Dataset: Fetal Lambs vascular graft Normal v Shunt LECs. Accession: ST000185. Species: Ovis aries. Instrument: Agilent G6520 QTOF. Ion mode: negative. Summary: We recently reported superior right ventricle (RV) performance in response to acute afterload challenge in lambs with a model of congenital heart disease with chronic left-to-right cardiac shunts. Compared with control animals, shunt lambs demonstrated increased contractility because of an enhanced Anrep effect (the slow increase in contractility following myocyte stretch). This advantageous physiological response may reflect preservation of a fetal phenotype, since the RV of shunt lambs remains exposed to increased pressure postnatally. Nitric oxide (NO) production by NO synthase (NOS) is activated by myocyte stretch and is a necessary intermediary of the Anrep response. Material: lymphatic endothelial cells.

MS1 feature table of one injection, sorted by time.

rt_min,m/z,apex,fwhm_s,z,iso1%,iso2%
16.96,134.925,3.5e3,73,-,-,-
16.97,216.999,4.5e3,27,-,-,-
16.97,179.010,2.4e3,70,-,-,-
16.97,158.935,1.9e3,8,-,-,-
16.97,722.689,1.7e3,11,-,-,-
16.97,514.767,1.6e3,49,-,-,-
17.01,456.842,3.5e3,41,-,-,-
17.01,630.730,3.1e3,52,-,-,-
17.01,414.811,2.1e3,13,-,-,-
17.01,218.927,1.5e3,17,-,-,-
17.01,272.861,1.5e3,8,-,-,-
17.01,576.784,1.4e3,9,-,-,-
17.01,476.812,1.4e3,27,-,-,-
17.02,356.840,3.0e3,16,-,-,-
17.02,370.824,2.0e3,14,-,-,-
17.04,220.898,5.0e3,26,-,-,-
17.04,592.774,4.9e3,50,-,-,-
17.04,235.006,3.6e3,95,-,-,-
17.04,318.875,3.5e3,47,-,-,-
17.04,881.024,1.9e3,105,-,-,-
17.04,605.998,1.6e3,146,-,-,-
17.04,298.861,1.5e3,7,-,-,-
17.04,750.682,1.3e3,8,-,-,-
17.06,416.797,1.8e3,4,-,-,-
17.06,712.719,1.3e3,47,-,-,-
17.11,374.840,3.6e3,64,-,-,-
17.11,390.813,2.8e3,76,-,-,-
17.11,214.931,2.5e3,14,-,-,-
17.11,526.747,2.5e3,72,-,-,-
17.12,652.741,1.4e3,10,-,-,-
17.14,412.811,3.0e3,6,-,-,-
17.14,648.704,1.4e3,48,-,-,-
17.16,412.873,3.2e3,20,-,-,-
17.16,158.931,2.3e3,13,-,-,-
17.16,242.966,2.3e3,100,-,-,-
17.19,744.685,3.3e3,63,-,-,-
17.19,646.707,3.1e3,62,-,-,-
17.19,554.817,2.6e3,58,-,-,-
17.19,414.816,1.8e3,7,-,-,-
17.19,650.706,1.4e3,60,-,-,-
17.21,706.726,4.8e3,59,-,-,-
17.21,474.812,2.1e3,33,-,-,-
17.21,788.705,1.3e3,11,-,-,-
17.22,252.908,2.2e3,8,-,-,-
17.22,530.746,1.8e3,54,-,-,-
17.22,730.689,1.4e3,56,-,-,-
17.24,670.725,1.4e3,7,-,-,-
17.24,576.792,1.4e3,31,-,-,-
17.24,940.621,1.3e3,17,-,-,-
17.26,256.891,2.1e3,11,-,-,-
17.26,454.815,1.5e3,15,-,-,-
17.27,728.707,2.9e3,58,-,-,-
17.27,354.850,2.7e3,18,-,-,-
17.27,532.834,2.6e3,63,-,-,-
17.27,610.734,2.3e3,50,-,-,-
17.29,690.748,2.7e3,58,-,-,-
17.29,292.845,2.1e3,14,-,-,-
17.31,356.843,2.7e3,17,-,-,-
17.31,612.739,1.4e3,67,-,-,-
17.31,272.863,1.4e3,27,-,-,-
17.32,192.997,2.2e3,23,-,-,-
17.32,826.679,1.8e3,55,-,-,-
17.34,626.715,2.3e3,59,-,-,-
17.34,492.786,1.9e3,45,-,-,-
17.34,746.671,1.8e3,58,-,-,-
17.34,940.632,1.6e3,28,-,-,-
17.34,864.640,1.4e3,45,-,-,-
17.36,216.997,4.6e3,9,-,-,-
17.36,235.004,3.8e3,6,-,-,-
17.37,662.685,1.8e3,61,-,-,-
17.37,956.604,1.4e3,47,-,-,-
17.37,594.751,1.3e3,34,-,-,-
17.39,252.848,3.0e3,75,-,-,-
17.39,192.993,2.3e3,36,-,-,-
17.39,194.880,1.5e3,28,-,-,-
17.41,866.005,1.4e3,63,-,-,-
17.42,156.936,2.1e3,61,-,-,-
17.42,858.637,1.6e3,43,-,-,-
17.42,828.653,1.5e3,50,-,-,-
17.42,218.929,1.5e3,34,-,-,-
17.42,880.619,1.4e3,51,-,-,-
17.44,372.820,3.0e3,18,-,-,-
17.44,724.689,1.8e3,33,-,-,-
17.44,192.884,1.5e3,60,-,-,-
17.46,668.765,4.1e3,48,-,-,-
17.46,274.834,2.0e3,15,-,-,-
17.47,235.007,3.4e3,11,-,-,-
17.49,244.965,1.3e3,30,-,-,-
17.51,252.904,2.4e3,45,-,-,-
17.51,474.810,2.0e3,42,-,-,-
17.52,216.996,4.6e3,8,-,-,-
17.52,670.737,1.9e3,40,-,-,-
17.52,258.875,1.4e3,18,-,-,-
17.54,506.764,1.4e3,54,-,-,-
17.54,258.879,1.3e3,10,-,-,-
17.56,722.701,4.6e3,50,-,-,-
17.56,436.834,2.2e3,51,-,-,-
17.56,454.820,1.7e3,32,-,-,-
17.56,692.721,1.6e3,32,-,-,-
17.57,820.676,3.4e3,47,-,-,-
17.57,332.875,3.4e3,37,-,-,-
17.57,468.810,2.5e3,43,-,-,-
17.57,760.661,2.5e3,56,-,-,-
17.57,836.648,1.8e3,44,-,-,-
17.57,470.803,1.7e3,28,-,-,-
17.57,844.636,1.7e3,27,-,-,-
17.57,706.993,1.4e3,104,-,-,-
17.59,412.863,3.6e3,10,-,-,-
17.59,842.659,1.9e3,53,-,-,-
17.59,822.657,1.5e3,21,-,-,-
17.59,292.850,1.5e3,12,-,-,-
17.59,590.743,1.3e3,39,-,-,-
17.61,452.813,3.7e3,48,-,-,-
17.61,804.701,3.2e3,51,-,-,-
17.61,372.824,3.2e3,22,-,-,-
17.61,490.783,2.7e3,63,-,-,-
17.62,806.676,2.4e3,38,-,-,-
17.62,686.727,2.2e3,41,-,-,-
17.62,640.702,2.1e3,58,-,-,-
17.62,292.846,1.7e3,8,-,-,-
17.62,394.835,1.6e3,14,-,-,-
17.64,572.766,2.8e3,52,-,-,-
17.64,220.897,2.4e3,8,-,-,-
17.64,512.781,1.3e3,11,-,-,-
17.66,158.926,3.1e3,35,-,-,-
17.66,318.878,2.2e3,15,-,-,-
17.67,350.825,3.3e3,55,-,-,-
17.67,296.880,2.9e3,31,-,-,-
17.67,370.829,2.8e3,46,-,-,-
17.67,708.702,2.5e3,39,-,-,-
17.67,550.792,2.1e3,33,-,-,-
17.67,942.609,1.3e3,37,-,-,-
17.69,504.766,4.8e3,52,-,-,-
17.69,412.876,3.8e3,8,-,-,-
17.69,312.869,2.5e3,17,-,-,-
17.69,256.894,2.2e3,27,-,-,-
17.69,738.678,2.0e3,47,-,-,-
17.69,566.784,1.8e3,42,-,-,-
17.69,292.919,1.7e3,39,-,-,-
17.69,702.712,1.5e3,37,-,-,-
17.69,604.741,1.4e3,52,-,-,-
17.69,476.816,1.3e3,28,-,-,-
17.71,700.718,4.3e3,39,-,-,-
17.71,414.836,2.9e3,23,-,-,-
17.71,724.682,1.8e3,16,-,-,-
17.71,508.756,1.5e3,40,-,-,-
17.74,470.807,1.7e3,15,-,-,-
17.76,588.752,3.5e3,47,-,-,-
17.76,991.693,1.4e3,5,-,-,-
17.76,918.649,1.4e3,13,-,-,-
17.76,662.707,1.3e3,9,-,-,-
17.76,410.816,1.3e3,5,-,-,-
17.77,610.736,2.0e3,13,-,-,-
17.77,692.724,1.5e3,12,-,-,-
17.77,508.762,1.4e3,10,-,-,-
17.79,158.928,2.5e3,10,-,-,-
17.79,510.773,1.7e3,14,-,-,-
17.81,991.888,1.3e3,9,-,-,-
17.82,235.006,4.0e3,19,-,-,-
17.82,244.967,1.5e3,19,-,-,-
17.84,412.868,3.7e3,8,-,-,-
17.84,554.823,1.5e3,9,-,-,-
17.84,866.004,1.5e3,182,-,-,-
17.89,178.882,2.9e3,6,-,-,-
17.89,166.021,2.8e3,11,-,-,-
17.89,649.097,2.4e3,7,-,-,-
17.89,305.066,1.8e3,9,-,-,-
17.91,77.040,3.0e3,10,-,-,-
17.91,633.121,2.2e3,8,1,36,-
17.91,271.057,2.1e3,6,-,-,-
17.91,306.071,1.4e3,8,-,-,-
17.91,272.862,1.3e3,19,-,-,-
17.92,289.069,3.1e3,6,-,-,-
17.92,247.055,1.5e3,6,-,-,-
17.92,532.757,1.3e3,7,-,-,-
17.94,384.030,2.8e3,7,-,-,-
17.94,412.812,2.5e3,5,-,-,-
17.94,400.004,1.8e3,9,-,-,-
17.94,482.009,1.7e3,8,-,-,-
17.96,292.843,1.8e3,18,-,-,-
17.96,158.941,1.5e3,46,-,-,-
17.97,196.916,2.5e3,8,-,-,-
17.97,256.884,2.4e3,25,-,-,-
17.97,416.803,1.6e3,10,-,-,-
17.99,188.936,2.3e3,9,-,-,-
17.99,414.806,2.0e3,57,-,-,-
18.02,410.833,1.4e3,10,-,-,-
18.04,193.011,2.9e3,7,-,-,-
18.04,252.902,2.1e3,136,-,-,-
18.04,254.897,2.1e3,9,-,-,-
18.04,370.919,1.6e3,6,-,-,-
18.06,310.975,3.0e3,8,-,-,-
18.06,332.960,2.1e3,14,-,-,-
18.06,408.863,1.7e3,12,-,-,-
18.06,295.000,1.3e3,13,-,-,-
18.06,484.861,1.3e3,13,-,-,-
18.07,129.020,4.1e3,9,-,-,-
18.07,173.007,3.2e3,11,-,-,-
18.07,250.957,2.9e3,11,-,-,-
18.07,348.932,2.5e3,12,-,-,-
18.07,87.009,1.8e3,11,-,-,-
18.07,147.028,1.7e3,11,-,-,-
18.07,316.997,1.7e3,8,-,-,-
18.07,196.037,1.5e3,10,-,-,-
18.09,228.973,4.6e3,10,-,-,-
18.09,219.019,2.1e3,11,-,-,-
18.09,266.931,1.8e3,10,-,-,-
18.09,412.818,1.7e3,28,-,-,-
18.09,354.946,1.7e3,14,-,-,-
18.09,134.036,1.6e3,12,-,-,-
18.09,169.004,1.6e3,8,-,-,-
18.09,427.017,1.3e3,8,-,-,-
18.09,85.030,1.3e3,10,-,-,-
18.11,212.999,3.9e3,11,-,-,-
18.11,370.914,1.7e3,8,-,-,-
18.11,386.882,1.3e3,10,-,-,-
18.12,176.983,1.6e3,19,-,-,-
18.12,392.900,1.3e3,9,-,-,-
18.14,171.138,1.5e3,154,-,-,-
18.16,179.013,2.2e3,40,-,-,-
18.21,256.237,1.4e3,52,-,-,-
18.24,174.942,3.0e3,40,-,-,-
18.24,248.971,2.7e3,50,-,-,-
18.24,278.849,2.0e3,28,-,-,-
18.24,398.804,1.6e3,31,-,-,-
18.27,236.870,3.0e3,22,-,-,-
18.27,196.905,2.2e3,18,-,-,-
18.27,384.813,1.3e3,18,-,-,-
18.31,240.889,1.9e3,44,-,-,-
18.36,780.025,1.7e3,42,-,-,-
18.37,176.985,1.7e3,18,-,-,-
18.37,192.890,1.6e3,31,-,-,-
18.39,742.066,2.0e3,12,1,29,-
18.42,601.007,4.0e3,11,1,17,-
18.42,616.982,2.7e3,10,1,24,20
18.42,638.964,2.3e3,10,-,-,-
18.42,402.991,2.0e3,13,-,-,-
18.46,192.996,2.6e3,17,-,-,-
18.47,452.092,1.7e3,12,-,-,-
18.49,256.890,2.5e3,16,-,-,-
18.49,206.910,1.5e3,9,-,-,-
18.49,398.804,1.3e3,12,-,-,-
18.51,114.926,1.4e3,108,-,-,-
18.52,416.805,1.6e3,33,-,-,-
18.52,184.985,1.4e3,9,-,-,-
18.54,132.936,2.0e3,282,-,-,-
18.56,685.200,1.5e3,17,1,39,-
18.57,222.885,1.7e3,8,-,-,-
18.57,129.020,1.6e3,10,-,-,-
18.61,244.904,2.0e3,18,-,-,-
18.61,382.819,1.4e3,36,-,-,-
18.62,173.004,1.3e3,7,-,-,-
18.64,326.851,3.1e3,93,-,-,-
18.64,402.010,2.7e3,11,-,-,-
18.64,196.906,1.8e3,9,-,-,-
18.66,157.124,2.0e3,12,-,-,-
18.66,262.873,1.9e3,47,-,-,-
18.66,400.793,1.7e3,66,-,-,-
18.66,240.887,1.5e3,7,-,-,-
18.66,384.817,1.3e3,6,-,-,-
18.66,278.854,1.3e3,8,-,-,-
18.67,260.881,2.8e3,108,-,-,-
18.67,366.843,1.5e3,78,-,-,-
18.67,416.813,1.4e3,15,-,-,-
18.69,214.938,1.4e3,33,-,-,-
18.71,256.886,2.1e3,15,-,-,-
18.71,278.849,1.4e3,12,-,-,-
18.74,342.825,2.2e3,65,-,-,-
18.74,252.900,1.7e3,10,-,-,-
18.79,176.983,1.5e3,13,-,-,-
18.84,192.998,2.3e3,16,-,-,-
18.84,174.946,2.2e3,10,-,-,-
18.89,424.975,3.2e3,11,-,-,-
18.89,440.945,1.8e3,11,-,-,-
18.96,192.891,1.5e3,31,-,-,-
18.97,463.021,2.7e3,12,-,-,-
18.97,346.055,2.7e3,12,-,-,-
18.97,469.985,2.5e3,12,-,-,-
18.99,235.009,3.1e3,10,-,-,-
18.99,134.047,3.1e3,11,-,-,-
18.99,485.960,2.6e3,15,1,30,-
18.99,116.070,1.5e3,5,-,-,-
18.99,545.972,1.4e3,14,-,-,-
19.01,478.996,2.0e3,12,-,-,-
19.02,440.040,2.1e3,13,-,-,-
19.14,174.946,2.1e3,23,-,-,-
19.16,244.964,1.9e3,75,-,-,-
19.19,248.971,2.2e3,63,-,-,-
19.19,276.856,1.4e3,31,-,-,-
19.21,780.028,1.4e3,28,-,-,-
19.22,222.887,1.4e3,22,-,-,-
19.22,201.025,1.3e3,41,-,-,-
19.26,235.008,3.2e3,40,-,-,-
19.27,116.070,1.7e3,22,-,-,-
19.27,192.893,1.6e3,27,-,-,-
19.32,174.944,1.6e3,12,-,-,-
19.34,342.824,1.6e3,37,-,-,-
19.34,416.816,1.3e3,7,-,-,-
19.36,279.232,3.0e3,464,-,-,-
19.36,414.809,1.7e3,95,-,-,-
19.36,433.293,1.3e3,109,-,-,-
19.39,194.880,1.7e3,121,-,-,-
19.46,98.952,1.3e3,101,-,-,-
19.47,256.893,2.0e3,31,-,-,-
19.49,310.875,2.9e3,92,-,-,-
19.49,342.828,1.4e3,12,-,-,-
19.51,210.913,1.3e3,79,-,-,-
19.57,122.967,4.8e3,352,-,-,-
19.57,192.892,1.7e3,8,-,-,-
19.59,194.880,1.7e3,32,-,-,-
19.59,193.023,1.5e3,5,-,-,-
19.61,244.905,2.1e3,55,-,-,-
19.61,176.983,1.6e3,109,-,-,-
19.62,412.818,1.6e3,41,-,-,-
19.62,605.998,1.5e3,54,-,-,-
19.66,196.884,1.5e3,18,-,-,-
19.71,196.880,1.3e3,7,-,-,-
19.72,423.963,1.7e3,12,-,-,-
19.74,401.981,3.8e3,11,-,-,-
19.74,172.061,2.2e3,12,-,-,-
19.74,77.040,1.8e3,26,-,-,-
19.74,416.814,1.5e3,28,-,-,-
19.74,439.935,1.4e3,11,-,-,-
19.76,216.051,3.5e3,10,-,-,-
19.76,417.954,2.7e3,11,1,17,19
19.76,238.033,2.3e3,10,-,-,-
19.76,386.006,2.3e3,11,-,-,-
19.76,395.973,2.0e3,10,-,-,-
19.76,439.939,1.4e3,10,-,-,-
19.77,207.064,2.3e3,12,1,16,-
19.77,663.111,1.9e3,8,1,29,-
19.77,701.068,1.5e3,6,-,-,-
19.77,196.062,1.3e3,11,-,-,-
19.77,194.043,1.3e3,8,-,-,-
19.82,338.987,3.3e3,10,1,14,-
19.84,442.015,4.3e3,12,1,19,-
19.84,605.996,1.4e3,37,-,-,-
19.86,463.993,1.4e3,12,-,-,-
19.92,193.024,1.5e3,17,-,-,-
19.96,192.993,2.2e3,31,-,-,-
19.96,256.892,1.6e3,7,-,-,-
19.97,192.889,1.6e3,26,-,-,-
19.97,156.949,1.4e3,8,-,-,-
19.97,436.856,1.3e3,70,-,-,-
19.99,192.893,1.7e3,19,-,-,-
19.99,438.852,1.3e3,65,-,-,-
20.02,258.913,1.3e3,13,-,-,-
20.04,282.251,1.4e3,124,-,-,-
20.12,283.263,3.0e3,95,1,24,-
20.19,481.975,1.4e3,9,-,-,-
20.21,173.956,1.4e3,33,-,-,-
20.22,310.878,2.0e3,79,-,-,-
20.22,194.880,1.9e3,21,-,-,-
20.22,210.916,1.3e3,11,-,-,-
20.24,908.051,1.3e3,326,-,-,-
20.27,201.025,1.4e3,41,-,-,-
20.32,248.970,1.7e3,39,-,-,-
20.34,235.010,3.2e3,28,-,-,-
20.34,416.814,1.3e3,35,-,-,-
20.36,482.959,4.8e3,13,1,16,-
20.37,504.939,2.3e3,12,-,-,-
20.37,260.881,1.3e3,62,-,-,-
20.41,114.926,1.6e3,85,-,-,-
20.44,908.058,1.4e3,5,-,-,-
20.49,426.020,2.7e3,13,-,-,-
20.49,565.925,2.4e3,17,1,21,-
20.49,506.987,2.4e3,17,-,-,-
20.49,276.944,1.4e3,19,-,-,-
20.51,543.942,2.9e3,15,-,-,-
20.51,516.020,1.7e3,11,-,-,-
20.51,134.048,1.5e3,17,-,-,-
20.51,346.054,1.4e3,17,-,-,-
20.52,192.888,1.7e3,17,-,-,-
20.52,193.027,1.3e3,10,-,-,-
20.54,194.879,1.8e3,7,-,-,-
20.56,549.949,2.5e3,16,-,-,-
20.56,134.045,1.7e3,13,-,-,-
20.61,326.848,1.5e3,7,-,-,-
20.64,254.896,2.7e3,12,-,-,-
20.67,242.964,2.2e3,10,-,-,-
20.67,174.949,1.8e3,9,-,-,-
20.72,194.883,1.6e3,9,-,-,-
20.76,235.011,2.6e3,15,-,-,-
20.76,326.851,1.5e3,30,-,-,-
20.76,807.989,1.3e3,337,-,-,-
20.76,416.819,1.3e3,16,-,-,-
20.77,192.890,1.8e3,7,-,-,-
20.81,983.995,2.7e3,551,-,-,-
20.81,258.916,1.3e3,15,-,-,-
20.82,414.813,1.8e3,88,-,-,-
20.84,192.994,1.9e3,12,-,-,-
20.91,244.964,2.0e3,131,-,-,-
20.91,276.943,1.3e3,13,-,-,-
21.01,282.252,1.3e3,69,-,-,-
21.02,192.892,2.1e3,68,-,-,-
21.04,194.880,2.2e3,30,-,-,-
21.07,196.879,1.5e3,29,-,-,-
21.11,176.979,1.6e3,6,-,-,-
21.12,276.946,1.4e3,15,-,-,-
21.21,414.808,1.4e3,9,-,-,-
